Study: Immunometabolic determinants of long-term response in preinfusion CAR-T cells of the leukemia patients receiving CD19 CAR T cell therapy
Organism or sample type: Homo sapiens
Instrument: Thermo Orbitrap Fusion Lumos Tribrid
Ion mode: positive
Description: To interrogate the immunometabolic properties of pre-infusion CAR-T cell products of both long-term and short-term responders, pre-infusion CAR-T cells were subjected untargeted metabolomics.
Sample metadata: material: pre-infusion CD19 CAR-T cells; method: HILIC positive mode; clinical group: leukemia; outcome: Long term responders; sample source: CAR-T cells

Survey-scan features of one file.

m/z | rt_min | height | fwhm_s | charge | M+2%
165.9909 | 0.47 | 1.0e6 | 45 | - | -
139.9878 | 0.47 | 8.8e5 | 46 | - | -
110.0600 | 0.47 | 2.1e5 | 54 | - | -
208.0209 | 0.47 | 1.3e5 | 44 | - | -
169.1699 | 0.47 | 1.0e5 | 35 | - | -
182.0813 | 0.48 | 1.9e5 | 25 | - | -
228.1595 | 0.48 | 1.4e5 | 48 | - | -
330.1911 | 0.48 | 1.1e5 | 7 | - | -
360.2381 | 0.48 | 1.0e5 | 7 | - | -
237.1849 | 0.48 | 9.9e4 | 24 | - | -
171.1015 | 0.48 | 9.8e4 | 19 | - | -
213.1484 | 0.48 | 9.7e4 | 32 | - | -
266.1389 | 0.48 | 9.7e4 | 4 | - | -
374.2172 | 0.50 | 9.6e4 | 4 | - | -
194.0054 | 0.50 | 1.2e5 | 44 | - | -
169.0018 | 0.51 | 1.9e5 | 45 | - | -
114.0742 | 0.51 | 1.1e5 | 4 | - | -
126.1364 | 0.51 | 9.1e4 | 27 | - | -
123.0804 | 0.53 | 8.8e5 | 7 | - | -
173.0921 | 0.53 | 1.1e5 | 31 | - | -
208.1192 | 0.53 | 9.3e4 | 4 | - | -
210.0091 | 0.54 | 3.8e5 | 46 | - | -
122.1018 | 0.54 | 9.5e4 | 11 | - | -
200.0927 | 0.56 | 1.1e5 | 7 | - | -
208.0968 | 0.56 | 9.1e4 | 20 | - | -
113.1072 | 0.57 | 9.5e5 | 4 | - | -
250.0253 | 0.57 | 6.3e5 | 46 | - | -
184.0016 | 0.57 | 2.3e5 | 45 | - | -
151.9752 | 0.57 | 1.8e5 | 38 | - | -
180.9817 | 0.57 | 1.7e5 | 16 | - | -
341.1957 | 0.57 | 1.1e5 | 11 | - | -
236.1646 | 0.57 | 1.0e5 | 24 | - | -
167.9985 | 0.57 | 1.0e5 | 25 | - | -
120.0808 | 0.57 | 1.0e5 | 32 | - | -
139.0947 | 0.57 | 9.8e4 | 31 | - | -
164.0567 | 0.57 | 9.6e4 | 16 | - | -
289.2568 | 0.58 | 1.8e5 | 46 | - | -
227.0094 | 0.58 | 1.4e5 | 45 | - | -
108.0556 | 0.58 | 9.7e4 | 4 | - | -
397.9629 | 0.59 | 2.3e5 | 46 | - | -
204.1383 | 0.59 | 1.2e5 | 50 | - | -
220.1696 | 0.59 | 1.1e5 | 39 | - | -
225.9219 | 0.59 | 1.1e5 | 40 | - | -
134.0964 | 0.59 | 1.1e5 | 48 | - | -
214.9882 | 0.59 | 9.7e4 | 9 | - | -
202.0887 | 0.59 | 9.4e4 | 11 | - | -
209.0130 | 0.60 | 6.8e5 | 45 | - | -
168.9825 | 0.60 | 2.6e5 | 46 | - | -
208.9986 | 0.60 | 2.3e5 | 48 | - | -
189.1135 | 0.60 | 1.5e5 | 14 | - | -
82.0480 | 0.60 | 1.2e5 | 8 | - | -
215.1034 | 0.60 | 1.1e5 | 6 | - | -
408.2229 | 0.60 | 8.9e4 | 5 | - | -
114.0913 | 0.61 | 1.0e6 | 15 | - | -
97.0647 | 0.61 | 4.2e5 | 14 | - | -
141.9833 | 0.61 | 3.5e5 | 45 | - | -
364.1423 | 0.61 | 3.3e5 | 33 | - | -
152.1070 | 0.61 | 2.0e5 | 56 | - | -
156.9906 | 0.61 | 1.4e5 | 30 | - | -
131.0702 | 0.61 | 1.2e5 | 4 | - | -
154.0443 | 0.61 | 1.2e5 | 48 | - | -
360.2017 | 0.61 | 1.0e5 | 12 | - | -
421.9825 | 0.61 | 1.0e5 | 7 | - | -
294.1006 | 0.61 | 8.8e4 | 10 | - | -
122.0812 | 0.62 | 1.4e5 | 38 | - | -
290.1054 | 0.62 | 1.2e5 | 31 | - | -
352.1421 | 0.62 | 9.9e4 | 21 | - | -
184.1697 | 0.62 | 9.9e4 | 15 | - | -
234.1127 | 0.62 | 8.9e4 | 6 | - | -
335.0108 | 0.63 | 3.8e5 | 3 | - | -
169.9660 | 0.63 | 1.6e5 | 45 | - | -
300.1807 | 0.63 | 9.5e4 | 12 | - | -
237.1852 | 0.63 | 9.0e4 | 2 | - | -
163.0978 | 0.65 | 9.3e5 | 4 | - | -
148.0870 | 0.65 | 2.4e5 | 6 | - | -
181.1084 | 0.65 | 1.1e5 | 13 | - | -
159.1166 | 0.65 | 9.6e4 | 33 | - | -
329.0052 | 0.65 | 9.4e4 | 33 | - | -
122.0713 | 0.65 | 8.2e5 | 8 | - | -
182.0925 | 0.66 | 1.1e5 | 28 | - | -
75.0552 | 0.66 | 8.8e4 | 14 | - | -
207.1590 | 0.67 | 9.6e4 | 36 | - | -
266.1055 | 0.67 | 9.0e4 | 29 | - | -
149.0822 | 0.68 | 6.3e5 | 7 | - | -
136.0869 | 0.68 | 5.6e5 | 5 | - | -
151.0976 | 0.68 | 5.3e5 | 7 | - | -
137.0821 | 0.68 | 4.8e5 | 5 | - | -
161.0821 | 0.68 | 4.1e5 | 7 | - | -
190.1088 | 0.68 | 4.0e5 | 7 | - | -
126.1025 | 0.68 | 3.5e5 | 7 | - | -
176.0931 | 0.68 | 3.3e5 | 6 | - | -
229.1196 | 0.68 | 3.0e5 | 8 | - | -
204.1243 | 0.68 | 3.0e5 | 7 | - | -
165.1134 | 0.68 | 2.9e5 | 7 | - | -
188.0930 | 0.68 | 2.7e5 | 5 | - | -
178.1088 | 0.68 | 2.6e5 | 7 | - | -
175.0978 | 0.68 | 2.6e5 | 6 | - | -
243.1346 | 0.68 | 2.4e5 | 34 | - | -
231.1356 | 0.68 | 2.3e5 | 4 | - | -
177.1133 | 0.68 | 2.3e5 | 6 | - | -
